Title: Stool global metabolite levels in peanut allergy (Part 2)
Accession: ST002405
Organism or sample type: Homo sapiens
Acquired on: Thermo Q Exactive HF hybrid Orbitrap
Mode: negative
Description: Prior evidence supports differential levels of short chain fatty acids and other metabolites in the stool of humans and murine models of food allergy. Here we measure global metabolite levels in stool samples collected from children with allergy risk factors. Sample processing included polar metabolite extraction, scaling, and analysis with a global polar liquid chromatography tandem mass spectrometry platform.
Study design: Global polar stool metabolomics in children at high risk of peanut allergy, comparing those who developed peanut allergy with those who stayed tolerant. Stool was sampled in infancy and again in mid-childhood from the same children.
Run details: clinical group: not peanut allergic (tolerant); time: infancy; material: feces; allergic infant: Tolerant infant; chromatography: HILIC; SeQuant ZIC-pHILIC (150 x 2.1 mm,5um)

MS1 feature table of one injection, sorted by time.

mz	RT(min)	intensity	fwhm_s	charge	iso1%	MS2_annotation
173.081	8.17	2.8e5	18	1	8
135.044	8.20	8.0e5	13	1	5
119.034	8.20	5.9e5	14	-	-
159.077	8.25	1.7e7	17	1	5
148.043	8.25	3.5e6	16	-	-
124.990	8.25	2.2e6	13	-	-
154.057	8.25	5.2e5	14	-	-
116.071	8.25	3.4e5	16	-	-
102.055	8.25	3.2e5	11	-	-
203.082	8.28	2.8e6	18	1	6
177.040	8.28	1.6e6	15	1	3
193.035	8.28	4.2e5	25	1	6
145.061	8.28	4.0e5	13	-	-
185.022	8.37	6.9e5	13	1	3
108.049	8.37	4.4e5	12	-	-
217.108	8.39	3.5e6	15	1	7	C10H17O5-
155.045	8.41	3.6e6	14	1	3
172.007	8.43	3.4e6	14	1	4
158.045	8.43	5.9e5	14	-	-
306.138	8.47	3.8e5	19	1	12
189.088	8.52	3.3e5	17	-	-
283.078	8.54	8.5e5	18	1	5
146.045	8.54	6.5e5	12	1	4
189.076	8.54	5.9e5	15	1	6
75.008	8.54	5.0e5	14	-	-
151.025	8.63	1.1e7	17	1	4
147.029	8.63	1.7e6	14	1	3
333.096	8.63	1.6e6	13	1	7
247.119	8.63	1.4e6	13	1	6
129.019	8.63	4.9e5	13	1	3
187.097	8.66	4.6e6	14	1	6
149.045	8.66	1.0e6	31	1	3
261.134	8.66	4.4e5	13	1	10
93.044	8.68	1.8e6	14	-	-
130.086	8.71	3.5e6	18	1	4
177.040	8.79	1.5e6	23	-	-
193.071	8.79	1.1e6	15	1	4
165.076	8.84	4.8e6	16	1	4
175.072	8.84	1.4e6	13	1	3
197.012	8.86	2.9e6	15	1	3
187.036	8.89	3.0e5	14	-	-
159.066	8.91	1.1e6	13	1	4
163.060	8.98	3.5e6	16	1	4
217.108	8.98	3.1e5	14	1	11
179.055	9.05	7.3e6	16	1	5
128.071	9.05	4.5e5	14	1	4
116.071	9.13	4.6e6	17	1	2
119.034	9.15	1.3e6	14	1	2
122.085	9.15	5.1e5	14	-	-
191.056	9.15	4.4e5	22	1	5
105.018	9.18	1.7e6	12	1	1
149.045	9.18	5.8e5	12	-	-
227.023	9.20	8.4e6	23	1	4
290.088	9.20	5.4e5	18	1	9
282.084	9.20	2.9e5	17	1	8
155.001	9.23	1.9e6	11	1	2
131.045	9.23	1.1e6	11	1	2
88.039	9.23	9.9e5	13	-	-
215.056	9.25	1.3e6	14	1	5
165.040	9.32	4.5e5	14	1	4
144.975	9.34	3.5e5	179	-	-
251.077	9.34	3.0e5	51	1	9
159.065	9.36	1.2e7	16	1	7
115.076	9.36	4.0e5	20	-	-
114.055	9.43	1.4e6	15	1	2
170.996	9.47	2.0e6	14	1	2
203.092	9.47	1.0e6	11	1	5
205.035	9.54	6.0e6	15	1	6
180.066	9.56	2.8e6	15	1	6
190.093	9.56	6.9e5	14	-	-
175.061	9.61	3.3e6	14	1	5
175.072	9.61	5.2e5	15	-	-
216.124	9.61	4.0e5	11	1	9
221.066	9.61	3.1e5	18	-	-
173.081	9.68	2.1e6	13	1	4
86.036	9.68	4.1e5	11	-	-
202.072	9.73	3.5e5	15	1	8
283.078	9.78	1.1e6	11	1	5
323.098	9.84	3.1e6	21	1	9
386.130	9.86	3.9e5	10	1	13
177.040	9.89	5.4e5	23	1	4
356.120	9.89	3.8e5	13	1	14
93.033	9.89	3.6e5	169	-	-
165.040	9.92	7.8e6	15	1	3
201.076	9.92	6.0e5	12	1	6
245.043	9.92	3.0e5	12	1	5
135.029	9.94	4.9e6	15	1	2
206.103	9.97	2.4e6	14	1	5
220.119	9.97	1.5e6	14	1	6
144.102	9.97	9.1e5	14	1	4
203.092	9.97	2.8e5	12	1	6
101.060	10.00	2.9e5	11	-	-
149.045	10.03	3.1e6	12	1	3
290.088	10.03	2.0e6	12	1	6
191.056	10.03	4.1e5	42	1	8
164.038	10.03	3.8e5	12	-	-
172.061	10.05	3.1e6	13	1	4
173.092	10.05	1.7e6	13	1	3
130.087	10.05	2.8e5	9	-	-
163.024	10.14	7.9e5	18	1	4
179.055	10.19	1.4e7	18	1	6
138.019	10.19	1.5e6	19	-	-
189.040	10.19	1.0e6	12	1	4
359.119	10.19	3.2e5	11	1	13
96.969	10.21	4.1e6	14	1	0
202.072	10.25	4.8e5	14	1	7
129.019	10.25	3.3e5	16	1	5
229.002	10.27	9.8e5	16	1	4
313.141	10.32	3.2e5	16	1	14
321.083	10.39	9.3e5	15	1	8
241.130	10.41	3.6e5	13	1	8
189.076	10.41	3.4e5	12	1	5
308.099	10.48	6.4e5	12	1	8
144.975	10.48	3.8e5	142	-	-
181.071	10.50	6.7e5	16	1	4
318.096	10.52	7.5e5	15	1	6
159.066	10.52	3.3e5	16	-	-
171.006	10.52	3.3e5	15	-	-
102.055	10.65	6.5e5	12	-	-
165.040	10.67	3.0e6	16	1	4
188.056	10.72	4.4e5	16	1	4
101.060	10.72	3.4e5	41	-	-
216.051	10.72	2.8e5	19	1	7
175.061	10.74	1.8e6	13	1	4
145.050	10.74	1.4e6	15	1	4
193.035	10.83	5.2e6	15	1	4
284.125	10.85	3.5e5	15	1	12
209.066	10.85	3.3e5	22	1	6
118.050	10.90	3.3e6	14	1	2
298.114	10.90	8.5e5	13	1	8
258.062	10.90	5.1e5	15	1	9
251.077	10.92	1.6e6	18	1	6
131.034	10.97	3.3e5	26	-	-
154.061	10.99	3.3e6	18	1	4
195.050	10.99	1.2e6	26	1	4
163.073	10.99	1.0e6	14	-	-
161.045	11.01	4.2e6	23	1	4
226.039	11.01	3.6e5	29	-	-
227.023	11.01	3.4e5	14	-	-
121.029	11.08	7.1e5	15	1	4
165.019	11.10	8.3e6	16	1	7
162.076	11.10	8.9e5	15	1	4
211.082	11.17	8.4e5	11	1	5
242.052	11.19	2.0e6	34	1	4
119.034	11.19	3.1e5	31	-	-
88.039	11.22	5.1e6	17	1	1
101.023	11.22	6.8e5	42	1	3
71.013	11.24	5.9e5	37	-	-
227.115	11.26	9.1e6	17	1	7
113.023	11.26	9.9e5	38	1	3
258.062	11.26	5.4e5	15	1	9
143.034	11.26	3.4e5	42	-	-
359.119	11.26	3.3e5	18	-	-
352.129	11.33	8.6e5	11	1	8
389.072	11.33	4.5e5	16	1	17
304.071	11.35	2.4e6	12	1	5
466.123	11.35	3.8e5	21	1	17
188.056	11.37	5.4e6	15	1	4
124.006	11.39	3.7e7	16	1	2
249.022	11.42	1.3e6	11	1	3
124.032	11.44	4.1e5	13	-	-
163.999	11.44	2.9e5	13	-	-
123.982	11.46	4.0e5	16	-	-
145.061	11.51	8.6e5	14	-	-
464.108	11.51	3.5e5	17	1	17
218.067	11.55	8.4e5	17	-	-
223.108	11.55	4.3e5	14	1	9
177.040	11.57	5.7e6	31	1	4
200.056	11.60	6.6e5	16	1	7
94.979	11.67	6.5e6	44	-	-
130.050	11.67	1.2e6	14	1	4
240.051	11.67	3.6e5	14	1	11
146.013	11.70	4.0e5	10	-	-
110.984	11.73	1.7e7	16	1	0
225.007	11.73	3.1e6	23	1	3
78.958	11.73	2.7e6	16	-	-
227.056	11.73	1.2e6	16	1	8
258.038	11.73	1.0e6	11	1	5
243.018	11.73	9.6e5	34	1	7
102.055	11.73	7.5e5	17	-	-
128.034	11.73	5.9e5	13	1	3
222.977	11.73	4.1e5	11	-	-
451.085	11.73	3.3e5	13	1	15
173.093	11.73	3.2e5	16	-	-
146.045	11.75	4.4e7	16	1	5
131.034	11.75	9.3e6	17	1	3
168.027	11.75	8.2e5	16	1	5
152.059	11.75	6.6e5	13	-	-
146.014	11.78	3.5e5	12	-	-
231.062	11.80	5.9e5	14	1	8
191.055	11.80	4.0e5	17	-	-
213.051	11.80	2.9e5	14	-	-
174.040	11.84	8.1e6	13	1	4
146.077	11.84	4.0e5	6	-	-
186.040	11.86	8.2e5	16	-	-
187.024	11.89	3.5e6	14	1	4
432.174	11.89	3.1e5	26	1	26
146.998	11.94	4.4e5	12	1	8
116.071	11.96	1.6e7	16	1	3
161.045	11.96	3.8e6	19	-	-
